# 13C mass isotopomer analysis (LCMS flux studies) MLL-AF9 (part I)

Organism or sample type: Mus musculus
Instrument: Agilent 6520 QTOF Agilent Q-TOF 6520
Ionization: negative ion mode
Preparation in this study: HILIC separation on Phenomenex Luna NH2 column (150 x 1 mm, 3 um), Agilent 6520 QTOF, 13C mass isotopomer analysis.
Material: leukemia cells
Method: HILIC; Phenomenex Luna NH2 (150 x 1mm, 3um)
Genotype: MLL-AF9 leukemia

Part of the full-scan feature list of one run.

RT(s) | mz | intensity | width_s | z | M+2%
848 | 289.114 | 4.7e4 | 8 | 1 | 5
848 | 271.102 | 7.4e3 | 8 | - | -
850 | 258.038 | 7.3e3 | 6 | - | -
850 | 467.276 | 7.3e3 | 11 | 1 | -
852 | 409.235 | 1.3e4 | 8 | 1 | 14
852 | 242.079 | 1.2e4 | 17 | - | -
853 | 168.042 | 6.9e4 | 12 | 1 | 1
853 | 218.034 | 1.8e4 | 12 | - | -
853 | 220.033 | 6.0e3 | 13 | - | -
855 | 311.185 | 6.1e4 | 6 | 1 | -
856 | 395.255 | 2.1e4 | 9 | 1 | 11
859 | 423.286 | 6.7e3 | 11 | 1 | 15
861 | 824.380 | 1.1e5 | 8 | 1 | 12
861 | 984.465 | 1.6e4 | 8 | 1 | 17
862 | 854.390 | 1.3e4 | 8 | 1 | 15
863 | 309.168 | 7.0e3 | 8 | 1 | -
864 | 143.045 | 1.6e4 | 17 | 1 | -
864 | 228.098 | 9.6e3 | 17 | - | -
865 | 306.076 | 1.3e6 | 17 | 1 | 6
865 | 328.057 | 6.2e4 | 19 | 1 | 8
865 | 128.035 | 1.2e4 | 17 | - | -
865 | 254.077 | 7.8e3 | 16 | 1 | -
865 | 325.165 | 7.5e3 | 10 | 1 | -
865 | 260.088 | 6.9e3 | 16 | - | -
865 | 640.141 | 6.4e3 | 9 | 1 | -
866 | 272.088 | 5.6e4 | 17 | 1 | -
866 | 635.142 | 2.3e4 | 12 | 1 | 17
866 | 311.092 | 1.2e4 | 22 | 1 | -
868 | 288.065 | 8.1e3 | 17 | 1 | 14
870 | 353.048 | 4.5e4 | 7 | 1 | 9
871 | 615.263 | 6.2e3 | 7 | - | -
873 | 140.011 | 1.0e4 | 11 | - | -
874 | 274.087 | 7.3e3 | 14 | - | -
875 | 454.109 | 2.3e4 | 14 | 1 | 15
877 | 259.127 | 7.3e3 | 7 | - | -
878 | 318.075 | 2.1e4 | 18 | - | -
878 | 243.154 | 7.5e3 | 10 | - | -
879 | 245.112 | 2.0e4 | 7 | - | -
879 | 229.134 | 1.1e4 | 8 | 1 | -
881 | 293.113 | 8.2e3 | 8 | 1 | -
883 | 251.058 | 7.3e3 | 7 | - | -
883 | 315.040 | 6.7e3 | 7 | - | -
885 | 243.062 | 1.5e4 | 5 | - | -
885 | 329.032 | 1.3e4 | 7 | - | -
886 | 218.066 | 5.6e4 | 6 | 1 | 7
886 | 188.055 | 4.1e4 | 6 | - | -
886 | 261.073 | 1.1e4 | 7 | - | -
886 | 233.077 | 9.1e3 | 7 | - | -
887 | 174.040 | 1.5e5 | 6 | 1 | 3
887 | 130.050 | 3.4e4 | 6 | - | -
887 | 187.096 | 2.1e4 | 7 | - | -
888 | 161.044 | 1.8e4 | 6 | 1 | -
889 | 147.029 | 1.1e5 | 5 | 1 | 2
889 | 129.019 | 3.8e4 | 5 | - | -
889 | 251.004 | 7.0e3 | 4 | - | -
889 | 145.052 | 6.4e3 | 6 | - | -
889 | 173.086 | 6.3e3 | 4 | - | -
893 | 117.018 | 4.5e4 | 9 | 1 | -
896 | 133.013 | 5.2e5 | 12 | 1 | 4
896 | 115.003 | 1.5e5 | 12 | 1 | -
896 | 275.020 | 1.5e5 | 8 | 1 | 7
896 | 308.991 | 6.4e4 | 8 | 1 | 13
896 | 274.024 | 3.3e4 | 8 | - | -
896 | 386.968 | 1.9e4 | 8 | 1 | 13
896 | 174.969 | 8.3e3 | 11 | 1 | 11
897 | 71.014 | 3.1e4 | 12 | 1 | -
898 | 613.138 | 3.5e4 | 9 | 1 | 15
900 | 572.079 | 7.7e3 | 9 | - | -
902 | 236.987 | 2.8e4 | 10 | 1 | 8
904 | 129.019 | 3.5e4 | 8 | 1 | -
904 | 85.029 | 9.9e3 | 9 | 1 | -
904 | 132.029 | 6.0e3 | 10 | - | -
905 | 314.964 | 9.6e3 | 10 | 1 | 14
906 | 378.097 | 8.5e3 | 8 | - | -
907 | 628.055 | 3.5e4 | 8 | 1 | 17
907 | 302.532 | 8.8e3 | 9 | 1 | -
907 | 563.067 | 8.2e3 | 8 | 1 | -
908 | 606.074 | 6.2e5 | 7 | 1 | 13
908 | 610.085 | 3.3e4 | 7 | 1 | 27
909 | 784.149 | 8.5e3 | 9 | 1 | 12
910 | 535.036 | 1.1e4 | 7 | 1 | 13
911 | 171.065 | 2.7e4 | 7 | 1 | -
911 | 127.076 | 1.2e4 | 6 | 1 | -
911 | 589.035 | 6.9e3 | 9 | 1 | -
912 | 565.047 | 1.9e5 | 8 | 1 | -
912 | 567.053 | 1.2e5 | 8 | 1 | 29
912 | 587.028 | 1.2e4 | 8 | - | -
912 | 571.066 | 1.0e4 | 8 | - | -
914 | 174.938 | 3.3e4 | 8 | - | -
914 | 171.006 | 3.1e4 | 9 | 1 | 24
914 | 326.977 | 9.0e3 | 8 | 1 | -
915 | 96.965 | 7.9e3 | 8 | - | -
916 | 300.047 | 8.2e3 | 19 | 1 | 19
916 | 356.989 | 6.5e3 | 7 | - | -
917 | 252.914 | 1.1e4 | 10 | - | -
917 | 382.100 | 1.0e4 | 10 | 1 | -
918 | 229.010 | 3.5e4 | 7 | 1 | -
918 | 425.079 | 1.5e4 | 9 | 1 | 13
919 | 288.949 | 3.9e4 | 7 | 1 | 10
919 | 289.032 | 1.8e4 | 9 | 1 | -
919 | 198.954 | 1.1e4 | 7 | - | -
919 | 287.953 | 9.2e3 | 6 | - | -
922 | 259.021 | 4.5e4 | 11 | 1 | -
922 | 261.028 | 2.5e4 | 9 | 1 | 14
925 | 322.044 | 6.7e4 | 7 | - | -
925 | 373.099 | 3.9e4 | 7 | 1 | 4
926 | 121.029 | 1.9e4 | 8 | 1 | -
926 | 165.019 | 1.2e4 | 7 | - | -
928 | 380.986 | 9.9e3 | 8 | - | -
929 | 323.028 | 2.4e5 | 8 | 1 | 7
929 | 647.065 | 1.2e4 | 7 | 1 | 25
929 | 326.037 | 9.6e3 | 6 | - | -
929 | 478.982 | 8.5e3 | 7 | 1 | 20
929 | 327.041 | 7.5e3 | 8 | - | -
929 | 382.991 | 7.3e3 | 9 | 1 | 18
930 | 401.005 | 2.1e4 | 8 | 1 | 15
931 | 670.091 | 2.7e4 | 7 | 1 | 15
932 | 112.936 | 8.6e3 | 8 | - | -
933 | 346.055 | 5.1e5 | 9 | 1 | 5
933 | 693.117 | 4.6e4 | 7 | 1 | 12
933 | 424.031 | 2.1e4 | 9 | 1 | 12
933 | 502.008 | 7.6e3 | 9 | 1 | 20
934 | 404.013 | 2.4e4 | 10 | 1 | 57
934 | 349.064 | 1.1e4 | 9 | - | -
934 | 715.100 | 9.5e3 | 7 | 1 | 12
934 | 350.067 | 8.5e3 | 11 | 1 | -
937 | 236.022 | 2.1e4 | 7 | - | -
938 | 266.033 | 9.7e3 | 9 | 1 | 6
942 | 208.933 | 9.5e3 | 22 | - | -
943 | 250.038 | 3.7e4 | 9 | 1 | 7
943 | 129.018 | 8.0e3 | 9 | 1 | -
943 | 441.130 | 7.3e3 | 22 | 1 | 47
944 | 232.923 | 1.3e4 | 23 | - | -
945 | 588.073 | 9.0e3 | 10 | 1 | 26
946 | 258.920 | 1.3e4 | 42 | 1 | 15
948 | 604.068 | 1.0e4 | 8 | 1 | -
948 | 606.074 | 6.4e3 | 8 | 1 | 41
952 | 611.143 | 1.9e5 | 8 | 1 | 15
952 | 633.125 | 2.1e4 | 9 | 1 | 17
952 | 305.066 | 1.6e4 | 10 | 2 | -
952 | 616.160 | 7.1e3 | 6 | - | -
958 | 263.005 | 6.3e3 | 33 | 1 | 11
959 | 558.063 | 9.2e3 | 33 | - | -
960 | 252.923 | 1.4e4 | 25 | - | -
961 | 234.913 | 3.0e4 | 25 | - | -
961 | 294.880 | 8.1e3 | 18 | - | -
962 | 174.946 | 5.3e4 | 23 | - | -
962 | 312.892 | 1.5e4 | 26 | - | -
962 | 374.846 | 1.3e4 | 13 | 1 | 24
962 | 156.933 | 5.8e3 | 9 | - | -
964 | 314.885 | 2.6e4 | 15 | - | -
964 | 134.894 | 2.4e4 | 12 | 1 | 39
964 | 434.815 | 8.7e3 | 13 | - | -
964 | 356.840 | 7.1e3 | 12 | 1 | -
965 | 296.869 | 1.7e4 | 14 | - | -
965 | 176.936 | 1.7e4 | 15 | - | -
965 | 254.913 | 1.6e4 | 15 | - | -
965 | 194.944 | 1.4e4 | 14 | - | -
965 | 194.905 | 1.0e4 | 14 | - | -
965 | 334.878 | 7.7e3 | 13 | 1 | -
966 | 236.903 | 2.5e4 | 15 | 1 | 6
966 | 216.927 | 1.7e4 | 18 | - | -
966 | 198.917 | 7.3e3 | 19 | - | -
967 | 156.935 | 6.0e3 | 23 | - | -
977 | 379.049 | 4.2e4 | 8 | 2 | -
977 | 247.055 | 2.0e4 | 9 | 1 | -
977 | 261.072 | 1.0e4 | 10 | 1 | -
977 | 300.040 | 6.3e3 | 9 | 1 | -
978 | 229.045 | 1.0e4 | 9 | 1 | -
979 | 771.284 | 9.9e3 | 9 | 1 | 15
981 | 303.083 | 1.4e4 | 8 | 1 | -
983 | 289.067 | 4.3e4 | 8 | 1 | -
983 | 271.056 | 2.7e4 | 8 | - | -
984 | 362.050 | 1.0e5 | 8 | 1 | 6
992 | 205.035 | 1.2e4 | 9 | - | -
993 | 204.032 | 1.6e4 | 12 | - | -
993 | 248.023 | 1.2e4 | 11 | - | -
993 | 126.055 | 7.5e3 | 11 | 1 | -
995 | 347.039 | 5.4e4 | 8 | 1 | 10
997 | 129.018 | 1.5e4 | 11 | 1 | 10
997 | 112.011 | 6.3e3 | 10 | - | -
998 | 191.019 | 3.8e5 | 10 | 1 | 13
998 | 294.992 | 9.0e4 | 13 | 1 | 16
998 | 111.008 | 3.3e4 | 11 | - | -
998 | 372.969 | 2.2e4 | 16 | 1 | -
998 | 411.076 | 9.3e3 | 13 | 1 | 19
998 | 173.005 | 9.1e3 | 15 | - | -
998 | 147.028 | 6.4e3 | 13 | 1 | 10
1000 | 293.996 | 2.2e4 | 13 | - | -
1004 | 175.031 | 1.2e4 | 6 | - | -
1007 | 451.305 | 1.1e4 | 10 | 1 | -
1009 | 579.026 | 2.7e4 | 9 | 1 | 19
1010 | 174.949 | 7.9e3 | 54 | - | -
1012 | 437.290 | 7.6e3 | 17 | 1 | -
1013 | 479.301 | 1.5e4 | 10 | 1 | 8
1014 | 175.044 | 6.2e3 | 9 | - | -
1015 | 742.068 | 1.1e4 | 9 | 1 | 9
1023 | 196.974 | 7.6e3 | 8 | - | -
1024 | 286.911 | 5.9e3 | 43 | - | -
1036 | 402.009 | 3.7e4 | 9 | - | -
